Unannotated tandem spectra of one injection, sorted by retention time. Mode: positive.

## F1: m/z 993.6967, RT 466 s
184.074 -> 12; 799.664 -> 100; 933.627 -> 11; 993.684 -> 27

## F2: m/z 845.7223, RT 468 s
184.074 -> 20; 787.665 -> 100; 845.719 -> 14

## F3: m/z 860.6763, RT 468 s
184.073 -> 15; 802.626 -> 100; 830.646 -> 7; 835.659 -> 6

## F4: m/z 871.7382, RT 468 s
184.074 -> 18; 813.681 -> 100; 871.735 -> 14

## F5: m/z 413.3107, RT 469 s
86.099 -> 2; 104.112 -> 1; 136.933 -> 2; 162.947 -> 13; 180.956 -> 3; 184.074 -> 3; 184.079 -> 1; 222.021 -> 3; 232.985 -> 17; 250.996 -> 2; 264.269 -> 11; 281.189 -> 2; 293.008 -> 15; 311.014 -> 3; 319.189 -> 4; 353.039 -> 2; 353.074 -> 4; 378.296 -> 3; 404.306 -> 34; 404.817 -> 3; 407.123 -> 2; 413.315 -> 100

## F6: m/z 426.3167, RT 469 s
86.097 -> 1; 118.918 -> 1; 136.932 -> 1; 162.946 -> 16; 180.957 -> 2; 184.075 -> 2; 222.023 -> 5; 240.030 -> 1; 264.270 -> 13; 294.204 -> 1; 307.202 -> 2; 396.773 -> 1; 404.316 -> 2; 411.298 -> 1; 414.427 -> 1; 417.314 -> 15; 426.320 -> 100

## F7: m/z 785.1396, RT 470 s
86.097 -> 5; 125.002 -> 7; 184.075 -> 100; 185.080 -> 5; 760.584 -> 14

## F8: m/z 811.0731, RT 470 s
184.073 -> 39; 626.583 -> 17; 627.588 -> 60; 750.581 -> 19; 751.577 -> 100; 752.575 -> 8; 787.668 -> 7

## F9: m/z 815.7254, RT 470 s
184.074 -> 100; 185.077 -> 35; 186.078 -> 12; 797.682 -> 9

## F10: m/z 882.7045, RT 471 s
184.074 -> 10; 824.654 -> 100; 882.705 -> 14

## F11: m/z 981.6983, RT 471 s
184.074 -> 14; 787.671 -> 100; 981.699 -> 20

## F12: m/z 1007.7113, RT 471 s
184.074 -> 13; 813.684 -> 100; 1007.712 -> 20

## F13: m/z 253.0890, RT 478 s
59.063 -> 42; 116.969 -> 63; 134.979 -> 5; 195.037 -> 100; 253.092 -> 12

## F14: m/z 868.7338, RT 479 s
184.073 -> 8; 630.616 -> 4; 792.669 -> 10; 810.598 -> 73; 868.727 -> 100

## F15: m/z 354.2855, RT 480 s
59.049 -> 8; 59.058 -> 7; 87.046 -> 13; 95.088 -> 4; 103.076 -> 60; 119.066 -> 5; 148.887 -> 4; 163.132 -> 7; 175.133 -> 34; 175.147 -> 6; 232.988 -> 6; 233.986 -> 17; 294.009 -> 7; 319.260 -> 16; 337.262 -> 5; 354.286 -> 100

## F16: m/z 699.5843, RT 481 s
552.493 -> 6; 617.509 -> 100

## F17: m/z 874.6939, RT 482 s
184.074 -> 39; 816.650 -> 100

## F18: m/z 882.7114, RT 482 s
184.073 -> 11; 824.651 -> 100

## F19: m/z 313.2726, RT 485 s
57.072 -> 4; 59.062 -> 1; 65.042 -> 1; 67.057 -> 2; 71.086 -> 1; 81.072 -> 3; 85.103 -> 1; 91.056 -> 17; 95.084 -> 1; 95.095 -> 1; 149.023 -> 20; 205.089 -> 7; 222.798 -> 1; 222.902 -> 1; 227.183 -> 2; 257.256 -> 1; 277.214 -> 2; 295.212 -> 5; 313.275 -> 100

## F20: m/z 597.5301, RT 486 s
265.254 -> 7; 313.280 -> 20; 314.273 -> 21; 315.297 -> 15; 340.294 -> 20; 341.296 -> 11; 579.528 -> 100; 579.587 -> 51; 597.526 -> 15

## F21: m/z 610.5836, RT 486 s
59.064 -> 15; 221.088 -> 12; 266.999 -> 38; 281.052 -> 13; 313.272 -> 30; 313.285 -> 5; 337.271 -> 10; 339.288 -> 10; 355.076 -> 100; 533.469 -> 24; 552.527 -> 12; 575.484 -> 31; 575.508 -> 31

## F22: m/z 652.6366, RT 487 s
59.063 -> 13; 236.241 -> 2; 264.270 -> 1; 303.239 -> 1; 337.270 -> 3; 355.277 -> 4; 355.295 -> 4; 355.326 -> 1; 379.282 -> 7; 547.474 -> 1; 575.503 -> 3; 576.581 -> 6; 594.589 -> 2; 617.544 -> 3; 634.615 -> 5; 652.632 -> 100

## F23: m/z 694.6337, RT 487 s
100.113 -> 5; 579.531 -> 100; 694.633 -> 18

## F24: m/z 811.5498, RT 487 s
184.074 -> 82; 185.080 -> 4; 217.019 -> 24; 262.255 -> 13; 263.256 -> 7; 264.271 -> 4; 613.604 -> 7; 617.513 -> 61; 628.592 -> 11; 631.621 -> 37; 649.636 -> 4; 752.530 -> 5; 752.591 -> 22; 787.656 -> 5; 793.671 -> 100; 811.542 -> 43

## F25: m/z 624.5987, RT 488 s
59.064 -> 18; 59.073 -> 5; 195.035 -> 3; 372.066 -> 14; 431.027 -> 4; 589.514 -> 28; 606.604 -> 21; 606.635 -> 5; 607.511 -> 10; 624.605 -> 100

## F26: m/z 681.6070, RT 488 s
59.062 -> 22; 495.269 -> 8; 496.263 -> 14; 551.325 -> 8; 552.327 -> 20; 608.396 -> 19; 664.459 -> 100; 681.599 -> 88

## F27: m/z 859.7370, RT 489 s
184.074 -> 18; 801.684 -> 100; 859.730 -> 17

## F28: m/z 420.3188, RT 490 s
118.921 -> 2; 149.022 -> 2; 162.947 -> 12; 180.956 -> 3; 184.074 -> 2; 222.019 -> 4; 240.030 -> 2; 264.270 -> 8; 288.205 -> 1; 297.010 -> 3; 313.015 -> 1; 325.042 -> 4; 343.047 -> 1; 359.992 -> 2; 362.376 -> 1; 367.341 -> 1; 385.349 -> 2; 392.322 -> 1; 411.316 -> 25; 411.810 -> 1; 420.320 -> 100

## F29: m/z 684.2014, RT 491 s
207.032 -> 2; 221.084 -> 5; 266.998 -> 2; 281.054 -> 4; 295.102 -> 1; 341.018 -> 16; 355.071 -> 11; 359.029 -> 2; 400.985 -> 2; 429.088 -> 28; 489.053 -> 1; 684.202 -> 100

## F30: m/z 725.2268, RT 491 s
59.063 -> 13; 195.041 -> 1; 324.919 -> 1; 427.009 -> 12; 445.027 -> 1; 448.989 -> 3; 449.015 -> 1; 542.487 -> 2; 603.033 -> 10; 621.039 -> 20; 643.531 -> 4; 643.551 -> 1; 665.009 -> 1; 666.481 -> 2; 725.226 -> 100

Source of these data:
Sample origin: Homo sapiens
This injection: method: positive mode QTOF; material: fasted plasma; clinical group: healthy control
Study: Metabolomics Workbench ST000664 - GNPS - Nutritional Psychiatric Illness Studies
